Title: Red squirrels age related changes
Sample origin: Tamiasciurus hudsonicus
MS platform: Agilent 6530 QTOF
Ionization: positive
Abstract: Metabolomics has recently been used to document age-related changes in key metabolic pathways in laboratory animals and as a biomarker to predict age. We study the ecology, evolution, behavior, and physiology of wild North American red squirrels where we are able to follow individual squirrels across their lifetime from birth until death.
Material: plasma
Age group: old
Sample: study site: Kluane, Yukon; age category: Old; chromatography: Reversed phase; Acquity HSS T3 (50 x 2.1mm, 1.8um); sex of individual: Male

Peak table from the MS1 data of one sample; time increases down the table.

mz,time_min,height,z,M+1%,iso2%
127.036,1.32,6.0e3,-,-,-
140.066,1.32,7.5e3,-,-,-
119.048,1.33,3.9e3,-,-,-
450.161,1.34,8.1e3,1,21,8
123.043,1.34,7.8e3,-,-,-
147.043,1.34,7.8e3,-,-,-
472.144,1.34,3.4e3,1,27,-
212.054,1.34,3.2e3,-,-,-
101.022,1.35,4.3e3,-,-,-
171.063,1.36,4.9e3,-,-,-
164.073,1.36,4.1e3,-,-,-
222.079,1.37,1.6e4,1,15,-
490.160,1.37,6.0e3,-,-,-
113.034,1.38,5.8e3,-,-,-
185.041,1.38,4.8e3,-,-,-
145.048,1.38,3.0e3,-,-,-
267.058,1.39,5.1e3,-,-,-
245.076,1.39,3.1e3,-,-,-
262.039,1.39,2.9e3,-,-,-
613.160,1.40,1.1e4,1,31,16
308.080,1.40,5.3e3,-,-,-
276.100,1.42,7.8e3,1,16,-
298.084,1.42,2.8e3,-,-,-
147.073,1.43,4.5e3,-,-,-
204.133,1.45,8.0e3,-,-,-
408.148,1.45,4.0e3,1,28,13
208.064,1.45,2.8e3,-,-,-
241.154,1.47,7.3e3,1,16,-
69.070,1.48,7.8e3,-,-,-
147.076,1.50,7.8e3,-,-,-
575.126,1.53,8.5e3,-,-,-
176.071,1.53,4.9e3,-,-,-
307.045,1.53,1.7e4,1,16,13
220.068,1.54,3.7e3,-,-,-
204.127,1.54,2.6e3,-,-,-
231.085,1.55,7.4e3,-,-,-
174.130,1.55,2.6e3,-,-,-
492.208,1.58,3.9e3,1,39,-
238.155,1.58,5.9e3,1,24,-
146.080,1.60,3.9e3,-,-,-
